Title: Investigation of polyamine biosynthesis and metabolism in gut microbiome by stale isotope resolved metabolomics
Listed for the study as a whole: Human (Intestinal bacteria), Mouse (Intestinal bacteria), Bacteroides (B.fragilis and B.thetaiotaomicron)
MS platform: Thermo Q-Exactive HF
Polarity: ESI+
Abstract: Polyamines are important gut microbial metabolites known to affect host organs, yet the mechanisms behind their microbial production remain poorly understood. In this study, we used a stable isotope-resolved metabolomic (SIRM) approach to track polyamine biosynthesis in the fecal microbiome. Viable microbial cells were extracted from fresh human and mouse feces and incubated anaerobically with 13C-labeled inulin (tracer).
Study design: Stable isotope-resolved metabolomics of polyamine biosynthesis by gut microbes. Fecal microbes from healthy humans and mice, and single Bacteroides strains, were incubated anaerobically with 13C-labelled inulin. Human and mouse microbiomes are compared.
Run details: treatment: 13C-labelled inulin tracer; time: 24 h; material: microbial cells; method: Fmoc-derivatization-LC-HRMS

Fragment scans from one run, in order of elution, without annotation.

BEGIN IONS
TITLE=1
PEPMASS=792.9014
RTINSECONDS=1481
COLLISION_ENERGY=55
678.578 100
378.294 96
563.639 94
100.020 91
97.881 89
365.864 87
END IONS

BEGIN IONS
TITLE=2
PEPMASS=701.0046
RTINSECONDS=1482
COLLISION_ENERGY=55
119.849 100
537.248 99
598.743 90
260.287 88
51.070 66
END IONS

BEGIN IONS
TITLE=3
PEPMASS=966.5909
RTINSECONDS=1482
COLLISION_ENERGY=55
727.540 100
483.880 83
310.138 79
112.132 75
311.293 69
178.862 69
281.267 65
END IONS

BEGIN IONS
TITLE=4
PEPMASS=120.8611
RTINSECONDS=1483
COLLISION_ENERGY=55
56.001 100
END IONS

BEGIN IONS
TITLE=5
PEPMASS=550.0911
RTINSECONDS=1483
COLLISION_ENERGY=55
110.991 100
316.103 95
88.953 90
171.665 86
80.287 82
58.801 77
END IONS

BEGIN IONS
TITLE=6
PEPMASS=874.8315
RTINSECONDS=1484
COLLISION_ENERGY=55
82.378 100
166.844 97
74.930 85
107.532 85
162.394 85
78.769 82
90.798 81
87.777 79
141.140 79
69.718 78
173.320 77
END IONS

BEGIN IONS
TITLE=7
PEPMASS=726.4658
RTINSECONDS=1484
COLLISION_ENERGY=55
188.904 100
600.989 91
339.896 91
523.306 87
628.594 86
110.900 81
190.234 81
87.898 75
56.027 64
END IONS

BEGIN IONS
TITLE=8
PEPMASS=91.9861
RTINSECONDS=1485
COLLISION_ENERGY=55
81.871 100
62.450 95
63.822 89
64.937 88
59.726 88
52.536 84
57.243 83
53.520 81
51.868 79
END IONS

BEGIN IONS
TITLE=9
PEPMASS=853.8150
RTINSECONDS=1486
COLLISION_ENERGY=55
649.994 100
212.823 89
214.957 80
395.675 76
383.661 74
END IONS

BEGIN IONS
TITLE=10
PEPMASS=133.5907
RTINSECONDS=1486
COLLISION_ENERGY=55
59.481 100
114.868 98
131.618 94
96.506 91
68.819 90
84.679 86
94.336 82
END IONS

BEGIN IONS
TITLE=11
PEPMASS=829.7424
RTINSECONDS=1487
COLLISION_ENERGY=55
210.252 100
773.972 94
322.402 93
685.952 88
67.919 75
END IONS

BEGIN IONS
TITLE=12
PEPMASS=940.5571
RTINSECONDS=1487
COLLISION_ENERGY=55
186.854 100
175.044 93
179.859 93
515.758 87
201.931 84
80.002 74
END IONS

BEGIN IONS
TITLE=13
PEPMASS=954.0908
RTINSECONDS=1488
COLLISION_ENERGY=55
883.728 100
588.465 89
769.734 89
920.554 88
554.334 83
138.087 82
END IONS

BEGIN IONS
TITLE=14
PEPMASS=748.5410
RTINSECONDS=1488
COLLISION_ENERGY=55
329.981 100
92.919 96
651.000 93
299.126 93
END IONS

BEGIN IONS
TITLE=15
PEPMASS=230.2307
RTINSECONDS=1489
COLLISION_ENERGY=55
208.559 100
196.739 98
128.619 97
104.369 94
91.946 93
127.130 87
151.245 82
136.977 82
218.415 79
80.232 77
51.143 75
60.407 74
END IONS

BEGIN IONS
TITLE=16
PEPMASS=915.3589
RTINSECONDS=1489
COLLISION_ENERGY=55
596.259 100
136.818 94
218.748 90
171.926 89
127.897 84
98.056 83
END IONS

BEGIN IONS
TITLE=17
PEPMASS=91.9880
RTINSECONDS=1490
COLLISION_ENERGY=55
76.677 100
75.664 98
51.282 96
END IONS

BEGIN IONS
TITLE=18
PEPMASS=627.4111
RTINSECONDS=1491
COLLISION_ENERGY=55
116.556 100
256.041 99
136.520 93
141.977 90
100.459 87
281.088 87
131.185 81
135.195 76
62.404 72
END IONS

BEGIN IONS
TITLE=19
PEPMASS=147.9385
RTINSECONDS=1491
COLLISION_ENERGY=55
65.504 100
74.036 100
57.239 93
64.821 82
91.372 78
51.605 77
63.576 75
END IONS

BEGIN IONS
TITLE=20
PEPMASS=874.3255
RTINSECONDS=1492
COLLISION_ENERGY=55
497.692 100
436.223 97
841.901 94
107.939 87
448.752 86
END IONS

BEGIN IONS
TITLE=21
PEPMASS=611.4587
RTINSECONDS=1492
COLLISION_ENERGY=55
440.275 100
384.779 96
502.563 89
338.100 86
113.046 81
486.260 81
243.772 79
62.955 66
END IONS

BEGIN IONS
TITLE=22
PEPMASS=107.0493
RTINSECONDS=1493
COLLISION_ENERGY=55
94.680 100
89.641 80
83.255 80
63.459 72
70.575 69
86.728 69
72.378 64
END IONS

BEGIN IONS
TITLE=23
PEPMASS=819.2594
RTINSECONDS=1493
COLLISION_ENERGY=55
326.143 100
520.471 97
320.694 88
502.013 88
492.127 86
86.118 76
61.922 73
END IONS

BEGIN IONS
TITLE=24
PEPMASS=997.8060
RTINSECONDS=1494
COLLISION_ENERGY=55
481.484 100
225.691 87
870.771 86
79.042 76
83.212 70
END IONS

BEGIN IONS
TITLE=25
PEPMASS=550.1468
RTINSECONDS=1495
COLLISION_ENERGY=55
357.236 100
67.061 93
226.097 84
108.915 84
311.177 81
END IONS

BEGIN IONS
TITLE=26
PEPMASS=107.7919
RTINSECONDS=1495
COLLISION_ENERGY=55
83.054 100
103.874 83
66.371 82
68.858 82
62.713 81
50.795 80
73.490 76
62.166 74
END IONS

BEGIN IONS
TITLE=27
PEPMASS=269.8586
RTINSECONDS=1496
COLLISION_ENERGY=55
190.703 100
91.269 89
80.792 80
95.870 76
78.006 75
93.746 74
143.123 73
61.211 69
59.847 58
END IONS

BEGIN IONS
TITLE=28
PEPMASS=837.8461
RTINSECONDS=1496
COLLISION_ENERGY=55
231.790 100
263.934 96
772.623 95
567.862 91
65.018 82
END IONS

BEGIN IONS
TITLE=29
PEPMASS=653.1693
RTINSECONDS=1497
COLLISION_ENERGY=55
334.055 100
588.090 99
390.182 92
249.950 77
END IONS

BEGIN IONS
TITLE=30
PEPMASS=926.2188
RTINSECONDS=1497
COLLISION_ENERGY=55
270.216 100
426.803 93
470.453 87
95.942 76
END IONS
